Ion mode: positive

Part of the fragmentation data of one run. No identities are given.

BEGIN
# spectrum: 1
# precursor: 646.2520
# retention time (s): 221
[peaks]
137.060;174
175.075;63
187.075;151
201.091;178
213.092;27
265.086;55
277.085;37
291.102;36
297.112;999
298.116;199
299.126;79
303.103;54
307.097;45
309.112;41
317.118;47
321.112;125
322.114;30
323.127;44
333.112;114
334.116;30
335.128;163
336.132;44
347.127;82
349.144;41
443.149;32
495.180;31
507.179;42
521.195;66
END

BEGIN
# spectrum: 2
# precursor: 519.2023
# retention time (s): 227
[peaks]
137.060;87
151.039;251
157.066;37
159.084;63
165.090;38
169.068;28
173.060;44
175.076;116
187.075;66
189.089;71
197.131;30
201.090;97
203.069;39
205.085;93
215.067;33
233.081;999
234.086;177
259.093;60
303.096;27
311.130;53
323.130;42
336.140;38
349.146;69
395.154;28
427.153;29
473.199;233
491.212;34
519.198;44
END

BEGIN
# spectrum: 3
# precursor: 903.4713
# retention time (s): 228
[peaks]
126.053;17
129.101;19
137.059;18
151.042;89
152.044;25
204.089;17
259.095;25
297.110;15
309.112;14
417.134;15
622.024;22
644.005;20
903.471;999
END

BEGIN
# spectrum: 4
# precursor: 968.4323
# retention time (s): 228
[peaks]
147.045;42
151.040;33
396.182;230
397.183;48
410.197;32
465.236;84
467.248;21
613.292;48
670.350;38
671.350;22
816.382;47
817.387;24
820.377;94
821.385;51
822.395;999
823.399;536
824.403;131
825.404;41
966.430;34
968.433;202
END

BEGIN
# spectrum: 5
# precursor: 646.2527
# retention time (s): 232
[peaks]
137.060;207
175.077;58
177.091;28
187.076;151
201.091;155
265.085;55
291.101;30
297.112;999
298.116;193
299.122;85
303.101;34
307.096;37
309.112;42
317.114;43
321.111;131
322.113;34
323.128;38
333.112;106
335.128;154
336.130;38
347.128;82
349.142;35
469.162;31
495.183;35
507.183;31
521.192;44
579.372;35
644.005;41
END

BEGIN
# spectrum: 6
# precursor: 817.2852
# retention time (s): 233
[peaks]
137.061;50
151.039;999
153.054;666
154.057;62
259.097;117
275.095;59
293.080;71
301.108;72
302.104;52
325.105;58
339.123;140
375.122;54
445.130;57
497.160;400
498.167;108
499.170;130
500.172;54
510.167;54
515.161;54
539.164;134
662.230;90
663.222;206
664.211;61
665.244;49
692.215;52
703.249;62
737.224;53
817.290;77
END

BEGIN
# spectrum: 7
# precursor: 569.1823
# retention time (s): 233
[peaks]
137.060;489
151.039;999
175.039;200
199.074;133
259.095;167
265.084;77
293.084;83
311.092;100
323.088;72
324.186;84
329.196;158
362.114;536
363.121;157
364.131;107
368.211;111
387.123;114
388.130;381
389.135;174
390.143;148
401.135;84
412.234;152
432.118;194
445.127;89
468.300;482
469.301;164
525.189;169
556.369;96
569.181;97
END

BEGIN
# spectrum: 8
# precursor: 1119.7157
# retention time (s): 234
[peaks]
84.044;23
126.055;46
138.054;88
144.064;21
151.040;32
167.035;29
168.067;32
186.077;48
197.044;23
204.086;132
274.090;40
275.091;18
292.100;46
366.139;116
422.246;19
756.358;21
1119.714;999
END

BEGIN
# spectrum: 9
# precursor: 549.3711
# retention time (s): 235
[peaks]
89.060;72
112.076;51
174.098;45
176.111;93
200.111;69
218.122;53
262.159;73
280.158;67
288.165;43
306.191;86
324.183;145
350.206;49
368.209;201
369.212;56
376.216;48
394.238;85
412.237;328
413.238;101
414.237;41
438.269;80
456.278;46
468.300;999
469.302;311
470.301;75
500.307;70
512.341;117
513.347;54
544.330;76
END

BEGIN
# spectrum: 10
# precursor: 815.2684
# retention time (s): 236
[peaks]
137.062;56
151.039;999
152.044;69
153.055;611
154.057;69
259.099;87
299.095;52
311.089;49
319.095;50
325.106;158
327.089;48
339.120;60
351.121;59
353.096;72
471.146;47
475.141;58
497.159;245
499.173;55
510.167;52
527.170;53
538.157;61
539.162;46
571.348;63
593.866;65
662.220;74
663.213;136
664.231;51
815.270;131
END

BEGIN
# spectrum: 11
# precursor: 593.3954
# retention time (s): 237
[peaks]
100.077;121
143.085;117
151.038;278
176.108;164
196.117;112
280.154;115
324.185;246
329.192;216
350.210;298
368.210;477
373.222;291
406.277;124
412.238;284
413.235;139
414.233;119
435.254;202
438.263;209
447.247;117
456.265;705
468.297;809
469.314;129
493.196;311
511.195;114
512.327;999
513.333;199
515.328;119
548.354;125
556.364;244
END

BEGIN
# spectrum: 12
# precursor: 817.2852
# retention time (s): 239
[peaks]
137.059;46
151.039;999
152.042;87
153.055;757
154.057;75
259.099;121
297.112;34
301.105;106
311.091;52
325.109;80
327.085;56
328.091;34
339.120;51
362.117;77
478.151;36
497.157;393
498.163;142
499.176;174
500.178;54
510.169;46
511.175;38
538.160;51
539.172;84
662.212;188
663.221;223
664.224;103
665.238;106
666.238;36
END

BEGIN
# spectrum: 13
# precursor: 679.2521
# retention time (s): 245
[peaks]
137.060;585
151.039;999
153.053;144
159.042;98
259.094;115
293.081;168
297.111;95
307.095;211
308.100;92
313.106;91
325.106;184
326.112;126
338.114;91
339.122;272
340.132;97
351.124;110
353.104;173
362.114;87
363.122;123
364.130;138
403.162;106
437.195;161
499.177;107
509.200;233
511.172;88
526.196;101
527.205;189
677.238;196
END

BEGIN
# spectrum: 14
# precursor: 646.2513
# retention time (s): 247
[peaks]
137.059;255
175.076;185
187.076;307
188.078;50
201.091;326
277.086;79
291.105;81
297.112;999
298.118;147
299.125;132
303.102;77
307.099;70
309.111;104
317.121;76
321.114;180
322.118;84
323.129;105
333.113;218
334.117;82
335.129;273
336.129;94
347.127;175
349.143;76
437.196;89
469.169;70
495.179;76
521.198;142
522.199;55
END

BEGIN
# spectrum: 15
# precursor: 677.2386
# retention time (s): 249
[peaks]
137.060;269
151.038;999
175.074;101
189.054;56
203.070;59
259.097;53
265.083;106
293.081;388
294.088;92
297.112;125
319.098;262
323.125;159
325.109;506
326.112;93
327.121;52
337.143;249
351.123;167
353.111;49
363.120;57
364.132;93
375.121;68
417.132;81
437.192;83
471.146;53
499.178;51
526.199;292
527.203;62
677.237;348
END

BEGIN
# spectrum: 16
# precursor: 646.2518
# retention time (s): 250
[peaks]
137.060;395
175.076;198
187.075;410
188.079;59
201.091;387
202.093;68
277.084;79
291.102;81
297.113;999
298.117;163
299.127;163
303.102;87
307.097;122
309.110;115
317.120;115
321.112;271
323.127;119
333.112;304
334.115;77
335.128;337
336.129;91
345.114;61
347.129;201
349.145;86
469.159;76
481.163;70
521.197;183
522.202;73
END

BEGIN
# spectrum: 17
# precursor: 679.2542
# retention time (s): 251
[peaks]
137.060;731
138.063;74
151.039;548
153.054;104
159.043;201
163.075;83
205.123;70
261.098;91
293.082;64
297.113;98
325.107;100
337.144;77
348.147;246
351.157;999
352.159;214
362.117;104
363.123;139
364.130;347
365.134;98
367.123;127
385.133;176
401.138;128
403.146;118
524.182;106
525.190;198
526.195;144
527.203;130
677.236;70
END

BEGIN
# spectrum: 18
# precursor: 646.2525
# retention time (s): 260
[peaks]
137.060;495
138.064;83
175.074;272
187.075;999
188.080;119
201.092;985
202.095;108
267.102;106
291.102;97
297.112;621
298.116;136
299.127;367
303.098;77
307.096;104
309.110;94
321.114;392
322.115;96
323.129;117
333.114;719
334.115;188
335.126;211
337.105;148
347.129;314
362.148;94
443.149;168
489.175;98
521.198;314
522.198;99
END

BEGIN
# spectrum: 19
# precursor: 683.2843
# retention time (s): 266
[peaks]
137.060;541
151.039;589
151.075;643
153.058;61
165.093;100
187.074;68
189.090;71
203.107;388
204.110;61
205.086;163
233.080;599
279.100;76
281.118;83
311.129;892
312.134;128
313.142;99
325.102;69
327.159;695
328.159;150
337.146;77
339.124;149
340.128;106
341.131;78
357.133;999
358.134;217
528.212;70
557.181;127
666.276;65
END

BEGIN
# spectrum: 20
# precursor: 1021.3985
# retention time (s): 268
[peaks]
137.061;82
138.058;105
151.038;999
151.075;110
203.108;70
204.087;175
205.121;102
221.116;101
259.097;147
271.097;66
274.092;69
307.099;89
326.118;65
337.141;163
339.121;125
340.124;90
343.157;83
349.151;66
483.187;114
497.161;220
498.166;71
499.184;66
681.226;72
869.355;76
870.353;66
897.353;64
1018.375;73
1021.412;85
END

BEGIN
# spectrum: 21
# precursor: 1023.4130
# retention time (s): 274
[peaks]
126.056;59
137.059;195
138.060;47
151.039;999
152.042;111
165.090;51
168.067;130
204.087;99
259.099;150
275.095;49
325.102;66
327.160;58
339.122;80
347.133;66
349.140;62
359.127;123
363.156;60
366.144;77
483.185;45
484.180;86
497.158;394
498.169;71
499.172;58
526.155;63
661.240;49
871.364;77
872.371;64
1005.410;47
END

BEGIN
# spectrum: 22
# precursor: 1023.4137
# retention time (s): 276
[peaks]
137.061;130
138.059;75
144.068;62
151.039;999
151.078;52
167.032;48
168.066;76
175.111;98
189.127;58
204.089;54
205.121;139
259.097;84
274.088;86
292.099;46
325.109;53
326.114;56
339.124;72
359.132;84
366.135;90
377.128;101
483.177;62
497.158;308
498.166;67
543.234;48
871.365;59
872.378;62
END

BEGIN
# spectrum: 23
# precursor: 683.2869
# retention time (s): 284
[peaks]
137.061;117
138.061;51
151.039;210
151.076;44
165.094;112
175.111;113
189.129;135
205.122;110
221.121;44
233.088;44
251.108;46
254.122;49
293.082;67
297.121;47
321.077;999
322.079;185
323.088;62
340.096;43
341.098;51
353.102;751
354.106;169
514.294;49
665.276;74
END

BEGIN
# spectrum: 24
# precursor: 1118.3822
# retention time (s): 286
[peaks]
96.044;37
144.068;43
151.039;38
168.065;56
186.076;66
204.087;139
274.089;33
366.135;85
367.144;42
497.362;537
498.366;124
644.010;999
645.014;219
646.002;30
END

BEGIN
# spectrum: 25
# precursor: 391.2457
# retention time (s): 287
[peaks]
171.063;999
173.078;90
242.166;47
334.172;61
391.248;640
END

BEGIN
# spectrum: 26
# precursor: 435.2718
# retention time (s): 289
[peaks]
165.090;75
215.089;999
216.092;83
217.104;54
435.274;336
END

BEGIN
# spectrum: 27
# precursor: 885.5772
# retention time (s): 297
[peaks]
151.043;25
885.574;999
END

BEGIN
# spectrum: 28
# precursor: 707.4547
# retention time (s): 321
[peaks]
524.192;33
644.016;35
645.012;30
705.423;48
705.927;44
707.456;999
END

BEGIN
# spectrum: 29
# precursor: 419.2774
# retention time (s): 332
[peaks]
81.069;34
129.052;33
135.119;43
277.069;135
278.074;35
293.141;32
321.206;42
339.223;173
357.174;42
357.233;38
358.227;36
393.191;64
394.212;33
417.230;81
419.278;999
END

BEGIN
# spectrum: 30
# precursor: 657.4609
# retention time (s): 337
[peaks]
170.997;98
172.995;70
184.986;70
185.008;90
189.003;98
191.001;82
199.001;84
199.025;72
203.019;87
215.059;107
227.058;118
271.084;234
273.080;92
299.118;190
301.112;75
335.166;121
336.186;83
337.180;999
338.183;171
339.183;410
340.191;126
341.180;131
354.196;75
355.195;732
356.195;284
357.197;197
655.450;85
657.460;114
END
